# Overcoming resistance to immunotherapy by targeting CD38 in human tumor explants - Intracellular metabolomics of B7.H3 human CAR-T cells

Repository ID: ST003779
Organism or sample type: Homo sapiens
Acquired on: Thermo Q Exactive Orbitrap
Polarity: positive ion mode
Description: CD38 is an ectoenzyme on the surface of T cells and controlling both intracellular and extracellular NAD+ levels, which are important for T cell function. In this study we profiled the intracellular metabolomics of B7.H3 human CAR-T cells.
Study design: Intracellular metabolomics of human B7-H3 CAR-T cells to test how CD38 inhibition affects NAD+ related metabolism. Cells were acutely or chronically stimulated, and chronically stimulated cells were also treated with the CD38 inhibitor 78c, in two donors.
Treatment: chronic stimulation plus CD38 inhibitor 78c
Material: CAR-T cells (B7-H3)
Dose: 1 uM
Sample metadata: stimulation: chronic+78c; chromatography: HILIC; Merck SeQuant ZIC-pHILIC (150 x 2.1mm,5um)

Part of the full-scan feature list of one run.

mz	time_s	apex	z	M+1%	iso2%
258.110	535	1.9e9	1	9	1
132.077	535	9.2e7	1	5	-
336.088	535	2.5e7	1	12	3
184.074	535	1.2e7	1	6	-
259.108	535	7.1e6	-	-	-
515.214	535	6.5e6	1	28	-
432.144	535	4.5e6	1	20	-
280.092	536	3.0e7	1	11	-
441.164	536	2.8e7	1	21	2
94.062	537	3.9e6	-	-	-
74.097	537	3.1e6	-	-	-
258.122	538	5.0e6	-	-	-
132.066	540	4.8e7	1	5	1
211.019	541	2.4e6	-	-	-
90.055	542	9.1e6	1	3	-
114.092	542	2.9e6	-	-	-
104.107	543	4.8e7	-	-	-
129.066	543	7.3e6	1	7	-
275.088	545	6.4e6	1	11	-
83.061	545	3.2e6	-	-	-
277.103	545	2.6e6	1	12	-
118.079	546	7.5e6	-	-	-
171.113	546	4.6e6	-	-	-
86.097	546	3.1e6	-	-	-
170.058	550	5.4e6	1	6	-
131.054	551	4.2e6	-	-	-
84.045	551	3.4e6	-	-	-
197.093	551	3.1e6	1	14	-
123.056	551	2.4e6	-	-	-
132.102	552	3.0e7	1	6	-
146.093	552	2.1e7	1	5	1
114.092	552	7.7e6	1	7	-
348.071	552	4.9e6	1	11	-
169.059	556	3.6e6	1	5	-
84.045	557	9.4e6	1	5	-
101.071	557	2.7e6	1	5	-
147.077	559	2.5e8	1	0	1
130.050	559	2.1e8	1	5	1
148.080	559	1.4e7	1	2	-
664.118	559	1.0e7	1	25	7
171.077	559	7.4e6	1	8	-
105.111	559	4.4e6	-	-	-
249.108	560	3.1e7	1	9	1
123.056	560	9.9e6	1	6	-
104.107	563	1.6e8	-	-	-
126.022	563	4.5e7	1	2	4
131.054	564	7.3e6	-	-	-
90.055	565	5.1e6	-	-	-
133.061	566	1.7e7	1	4	-
365.106	567	3.0e6	1	11	-
155.043	567	2.4e6	-	-	-
104.071	568	2.1e7	-	-	-
423.112	570	6.6e6	1	15	4
90.055	570	6.2e6	1	4	-
104.107	571	2.2e8	1	0	-
105.111	571	1.3e7	1	4	-
263.088	571	9.0e6	1	11	2
95.061	571	2.9e6	1	5	-
104.071	574	4.3e7	1	4	1
87.044	574	8.0e6	1	5	-
86.060	574	7.3e6	1	5	-
118.087	575	7.2e6	-	-	-
274.104	575	2.7e6	-	-	-
308.091	582	2.8e7	1	10	4
311.095	582	6.2e6	1	11	5
399.145	584	5.4e6	1	14	4
106.050	584	5.2e6	1	4	-
330.073	584	3.2e6	1	12	5
114.092	585	6.2e6	-	-	-
265.112	585	3.0e6	1	14	5
83.061	585	2.9e6	-	-	-
110.057	585	2.8e6	-	-	-
216.063	586	9.9e6	1	6	-
104.071	587	5.4e6	-	-	-
234.077	587	2.6e6	-	-	-
83.061	589	3.4e6	-	-	-
184.081	589	2.5e6	-	-	-
184.063	589	2.3e6	-	-	-
84.045	590	9.7e6	1	7	-
171.077	590	2.2e6	-	-	-
184.074	592	7.2e8	1	5	1
148.061	592	2.1e8	1	0	1
130.050	592	6.2e7	1	5	-
154.075	592	1.4e7	-	-	-
149.064	592	1.2e7	1	2	-
102.055	592	7.5e6	1	6	-
125.000	592	4.7e6	-	-	-
136.064	592	3.8e6	-	-	-
340.028	592	2.5e6	-	-	-
262.051	593	3.4e7	1	4	3
367.140	593	5.9e6	1	13	-
206.056	594	1.2e7	1	6	-
184.065	594	4.6e6	-	-	-
185.071	594	2.4e6	-	-	-
159.077	595	5.0e6	1	8	-
176.103	596	4.6e6	1	7	-
83.061	597	2.6e6	-	-	-
134.045	599	3.8e6	-	-	-
125.071	599	3.5e6	-	-	-
114.092	601	4.4e6	-	-	-
134.045	603	9.3e6	1	5	-
139.056	603	3.4e6	-	-	-
273.120	603	3.3e6	1	11	-
230.114	603	3.0e6	1	11	-
428.038	606	3.9e6	1	13	-
173.021	606	2.6e6	-	-	-
321.093	608	1.4e7	1	12	2
489.116	611	6.8e6	1	16	4
83.061	615	2.8e6	-	-	-
166.071	616	2.1e8	1	6	1
134.118	616	2.2e6	-	-	-
120.066	618	6.2e6	1	5	-
248.124	619	7.8e6	-	-	-
230.066	625	8.4e6	1	10	-
260.077	632	2.9e6	1	13	-
249.046	636	9.2e6	-	-	-
241.032	636	6.9e6	1	6	9
155.082	638	5.8e6	-	-	-
247.140	645	4.3e6	1	10	-
314.109	645	3.4e6	1	11	-
128.035	647	5.2e6	1	6	-
172.024	647	3.7e6	1	7	-
260.197	647	3.1e6	1	13	-
136.062	654	2.6e6	-	-	-
339.104	654	2.2e6	-	-	-
508.004	657	2.2e7	1	11	3
529.971	657	3.0e6	1	27	18
347.073	657	2.7e6	-	-	-
337.172	665	2.8e7	1	13	2
340.088	665	2.4e6	1	12	6
166.071	667	5.9e6	-	-	-
166.071	671	6.7e6	-	-	-
136.062	674	4.5e6	1	6	-
172.134	674	2.6e6	-	-	-
203.151	682	4.0e6	1	9	-
177.087	693	9.4e6	-	-	-
171.113	693	4.1e6	-	-	-
709.936	696	4.4e6	1	4	-
171.113	696	4.0e6	-	-	-
710.079	696	3.9e6	-	-	-
710.222	696	2.9e6	1	5	-
709.793	698	3.1e6	-	-	-
177.087	701	1.4e7	1	7	-
171.113	711	4.0e6	-	-	-
364.099	712	2.5e6	1	11	-
347.073	715	2.7e6	-	-	-
307.077	719	2.3e6	1	16	-
171.113	728	3.7e6	-	-	-
189.160	731	2.6e6	1	10	-
172.134	732	2.5e6	-	-	-
171.113	741	3.9e6	-	-	-
132.102	742	1.1e7	-	-	-
116.071	753	9.7e6	1	6	-
133.097	753	8.8e6	1	5	1
172.134	753	2.7e6	-	-	-
115.087	753	2.6e6	1	6	-
130.159	754	2.4e6	-	-	-
161.129	768	5.2e6	1	8	-
177.087	802	2.7e7	1	7	1
145.061	803	3.0e6	1	6	-
246.182	808	3.9e6	1	12	-
155.127	815	1.9e7	-	-	-
147.113	815	1.2e7	1	7	-
137.104	815	9.0e6	-	-	-
130.087	815	6.3e6	1	6	-
218.187	815	3.9e6	1	11	-
101.071	824	7.5e6	1	4	-
130.098	842	2.6e6	-	-	-
175.119	844	2.4e8	1	7	-
176.117	844	3.7e6	1	7	-
158.093	847	2.4e6	1	9	-
184.124	848	4.3e6	-	-	-
185.128	849	8.6e7	-	-	-
104.071	868	2.7e6	-	-	-
114.092	868	2.5e6	-	-	-
172.134	935	2.9e6	-	-	-
171.113	973	4.2e6	-	-	-
172.134	973	3.0e6	-	-	-
186.222	980	1.8e7	1	13	1
130.159	980	5.3e6	1	10	-
124.087	980	3.6e6	1	7	-
165.088	999	2.8e6	-	-	-
124.087	1010	4.9e6	1	6	-
165.087	1025	6.9e6	-	-	-
124.087	1033	9.7e6	1	6	-
165.087	1035	2.1e7	-	-	-
118.087	1041	4.7e6	-	-	-
130.159	1041	2.3e6	-	-	-
165.087	1050	7.3e7	1	6	1
146.166	1050	2.2e6	-	-	-
128.948	1061	3.5e6	-	-	-
105.043	1064	4.3e6	-	-	-
636.794	1066	9.1e6	1	7	-
128.959	1066	5.6e6	-	-	-
398.886	1066	3.1e6	-	-	-
168.946	1067	7.4e7	1	1	1
760.794	1067	3.4e6	1	13	-
128.954	1068	6.9e8	1	1	1
234.918	1068	2.2e8	1	2	1
274.911	1068	2.0e8	1	2	-
340.882	1068	1.2e8	1	4	2
380.875	1068	7.5e7	1	4	-
446.847	1068	5.1e7	1	5	3
318.900	1068	2.9e7	1	4	-
486.840	1068	2.8e7	1	5	3
208.939	1068	1.7e7	-	-	-
252.929	1068	1.3e7	1	3	-
314.903	1068	1.1e7	-	-	-
530.830	1068	1.0e7	-	-	-
358.893	1068	1.0e7	1	6	3
464.884	1068	9.7e6	-	-	-
614.811	1068	8.2e6	1	11	-
698.793	1068	7.9e6	1	12	6
548.867	1068	7.0e6	1	10	4
420.868	1068	5.6e6	-	-	-
800.813	1068	5.3e6	-	-	-
822.795	1068	5.1e6	1	17	8
804.759	1068	4.0e6	-	-	-
354.896	1068	3.8e6	-	-	-
402.883	1069	2.5e7	-	-	-
552.812	1069	2.5e7	1	6	4
508.848	1069	1.4e7	1	6	-
486.866	1069	1.3e7	-	-	-
296.918	1069	1.1e7	1	5	3
592.830	1069	1.0e7	1	10	4
676.812	1069	9.3e6	1	10	5
654.830	1069	8.9e6	1	11	-
592.804	1069	8.1e6	1	8	-
658.776	1069	7.7e6	1	7	-
526.885	1069	5.9e6	1	8	6
738.813	1069	4.8e6	1	12	7
782.776	1069	4.7e6	1	15	-
720.776	1069	4.5e6	-	-	-
764.739	1069	3.6e6	1	8	-
826.741	1069	2.3e6	-	-	-
844.776	1069	2.2e6	-	-	-
694.849	1071	2.5e6	-	-	-
698.766	1071	2.5e6	-	-	-
424.865	1072	2.6e7	-	-	-
570.848	1072	1.2e7	-	-	-
632.848	1072	6.9e6	1	12	-
716.831	1072	6.2e6	1	12	-
906.778	1072	4.0e6	-	-	-
212.936	1072	3.9e6	-	-	-
884.795	1072	3.7e6	-	-	-
276.915	1072	3.2e6	-	-	-
610.866	1072	2.3e6	-	-	-
105.043	1074	4.7e6	-	-	-
130.958	1077	4.3e6	-	-	-
128.949	1080	4.2e6	-	-	-
118.086	1089	2.3e6	-	-	-
124.087	1092	3.4e6	-	-	-
250.892	1095	7.2e6	1	3	7
290.885	1095	5.6e6	1	3	6
184.920	1095	3.2e6	-	-	-
356.857	1095	3.0e6	1	3	-
396.849	1095	2.3e6	-	-	-
144.928	1096	3.0e7	1	1	7
160.902	1101	7.2e6	1	1	14
250.051	1101	2.3e6	1	8	9
186.222	1102	1.6e7	1	13	1
340.882	1102	9.5e6	-	-	-
118.087	1102	6.6e6	1	6	-
380.875	1102	5.6e6	-	-	-
130.159	1102	5.6e6	1	9	-
202.217	1102	3.8e6	1	11	-
446.847	1102	3.6e6	-	-	-
146.165	1102	3.5e6	1	8	-
486.840	1102	2.2e6	-	-	-
274.911	1122	3.3e6	1	3	-
124.087	1122	2.6e6	1	5	-
144.928	1125	2.7e6	-	-	-
124.087	1140	4.8e6	-	-	-
124.087	1155	2.2e6	-	-	-
172.134	1171	2.6e6	-	-	-
212.096	1185	1.5e7	-	-	-
171.113	1188	2.9e6	-	-	-
172.134	1188	2.4e6	1	10	-
128.954	1189	1.7e7	1	1	1
274.911	1189	4.6e6	-	-	-
234.918	1189	4.3e6	-	-	-
340.882	1189	2.7e6	-	-	-
124.087	1195	2.5e6	1	7	-
132.102	1197	6.4e6	1	6	-
